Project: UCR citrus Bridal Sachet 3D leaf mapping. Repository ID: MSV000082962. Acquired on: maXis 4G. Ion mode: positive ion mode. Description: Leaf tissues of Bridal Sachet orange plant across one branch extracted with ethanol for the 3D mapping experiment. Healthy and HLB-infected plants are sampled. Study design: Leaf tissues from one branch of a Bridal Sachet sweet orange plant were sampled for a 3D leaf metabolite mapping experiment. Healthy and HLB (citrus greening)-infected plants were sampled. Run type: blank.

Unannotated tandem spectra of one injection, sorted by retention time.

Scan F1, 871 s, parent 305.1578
80.9423 = 6 | 92.0554 = 4 | 212.2325 = 3 | 238.9029 = 4 | 238.9506 = 3 | 250.1315 = 3 | 303.1346 = 7 | 303.1694 = 3 | 305.1593 = 100

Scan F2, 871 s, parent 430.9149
88.0513 = 7 | 89.0581 = 15 | 90.9716 = 18 | 131.0691 = 16 | 158.9624 = 53 | 162.9938 = 9 | 184.8865 = 30 | 188.1077 = 14 | 226.9507 = 100 | 226.9786 = 11 | 227.9580 = 9 | 231.1745 = 9 | 234.2074 = 8 | 276.8739 = 9 | 294.9480 = 17 | 362.9266 = 16 | 367.2021 = 10 | 397.2588 = 8 | 415.2571 = 44 | 420.7502 = 10 | 428.2310 = 8 | 428.3044 = 8

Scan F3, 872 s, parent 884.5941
89.0551 = 24 | 107.0729 = 4 | 121.0645 = 6 | 133.0822 = 9 | 147.0920 = 4 | 149.0869 = 8 | 165.0891 = 6 | 175.0935 = 6 | 177.1259 = 5 | 200.9498 = 9 | 226.9520 = 4 | 233.1937 = 13 | 275.2372 = 6 | 277.2180 = 6 | 278.2213 = 5 | 311.2930 = 7 | 713.4411 = 5 | 801.5134 = 4 | 845.5424 = 5 | 867.5619 = 6 | 868.5701 = 9 | 884.5929 = 100

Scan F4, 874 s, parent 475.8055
89.0542 = 48 | 121.0676 = 41 | 133.0840 = 100 | 165.0910 = 38 | 177.1097 = 39 | 213.1071 = 58 | 243.1545 = 32 | 265.1571 = 42 | 276.1609 = 32 | 282.1783 = 41 | 283.1762 = 89 | 304.1892 = 30 | 315.2109 = 32 | 407.2189 = 43 | 411.2316 = 39 | 459.2896 = 65 | 464.8109 = 29 | 467.2902 = 38 | 473.2660 = 54 | 473.3226 = 33 | 473.3636 = 28 | 475.8001 = 96

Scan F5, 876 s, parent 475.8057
89.0553 = 32 | 113.1276 = 32 | 133.0823 = 43 | 155.1051 = 29 | 156.1862 = 24 | 166.0847 = 28 | 177.1134 = 35 | 191.1069 = 20 | 233.1841 = 37 | 248.1268 = 23 | 277.2155 = 38 | 361.2509 = 26 | 391.2119 = 21 | 408.7527 = 40 | 409.2411 = 38 | 411.2257 = 41 | 421.2148 = 21 | 422.7298 = 26 | 459.2822 = 61 | 464.8128 = 56 | 467.2901 = 100 | 475.8006 = 62

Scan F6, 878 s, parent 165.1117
107.0549 = 21 | 124.0842 = 16 | 124.1122 = 1 | 125.0862 = 1 | 133.9571 = 2 | 137.0136 = 1 | 148.0827 = 27 | 149.0875 = 1 | 150.1091 = 1 | 165.1115 = 100

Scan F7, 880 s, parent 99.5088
88.0016 = 18 | 97.0072 = 100 | 98.0029 = 31

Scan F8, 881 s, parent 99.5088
87.0029 = 26 | 87.9984 = 44 | 88.9986 = 51 | 91.9519 = 46 | 97.0065 = 100 | 98.0039 = 67

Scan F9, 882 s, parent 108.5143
86.0010 = 25 | 87.0019 = 55 | 96.0051 = 100 | 98.0102 = 35 | 105.0117 = 19

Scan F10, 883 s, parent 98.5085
87.0009 = 87 | 87.0729 = 19 | 87.1105 = 15 | 87.1242 = 20 | 88.0014 = 20 | 90.9407 = 13 | 95.0102 = 21 | 96.0048 = 100 | 97.0049 = 6

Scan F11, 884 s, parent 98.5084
86.9995 = 100 | 88.0000 = 10 | 88.0181 = 9 | 90.9399 = 7 | 96.0062 = 59

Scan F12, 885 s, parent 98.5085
86.0014 = 20 | 86.9997 = 100 | 96.0055 = 70 | 97.0032 = 38

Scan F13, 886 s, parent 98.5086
82.0164 = 11 | 87.0004 = 100 | 88.0211 = 27 | 90.9374 = 17 | 92.9409 = 13 | 96.0058 = 52 | 96.1168 = 11 | 97.0050 = 16

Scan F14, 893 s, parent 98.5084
77.9973 = 4 | 86.0015 = 6 | 86.9997 = 100 | 87.9998 = 5 | 88.9488 = 5 | 90.9436 = 9 | 95.0069 = 11 | 96.0051 = 84 | 97.0070 = 5

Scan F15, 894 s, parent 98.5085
77.9952 = 3 | 86.0014 = 17 | 86.9995 = 71 | 88.9438 = 2 | 90.9413 = 8 | 92.1084 = 6 | 95.0059 = 5 | 95.9007 = 3 | 96.0057 = 100 | 96.0761 = 4 | 97.0060 = 4

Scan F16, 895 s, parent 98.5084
77.9742 = 6 | 77.9949 = 5 | 85.0210 = 6 | 86.0012 = 9 | 86.9998 = 100 | 87.9987 = 13 | 90.9411 = 7 | 95.0065 = 7 | 96.0058 = 99 | 97.0070 = 12

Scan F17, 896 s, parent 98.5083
74.9317 = 3 | 77.9932 = 7 | 86.0041 = 10 | 87.0011 = 92 | 90.9441 = 9 | 96.0051 = 100 | 97.0033 = 6

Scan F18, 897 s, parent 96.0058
77.9940 = 9 | 82.9923 = 3 | 83.9926 = 3 | 86.0041 = 17 | 87.0012 = 100 | 88.0021 = 8 | 90.0036 = 3 | 90.9437 = 5 | 93.0184 = 4 | 94.0081 = 2 | 96.0051 = 30

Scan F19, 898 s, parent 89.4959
77.9957 = 11 | 79.9912 = 7 | 84.9954 = 4 | 86.0019 = 6 | 86.9996 = 100
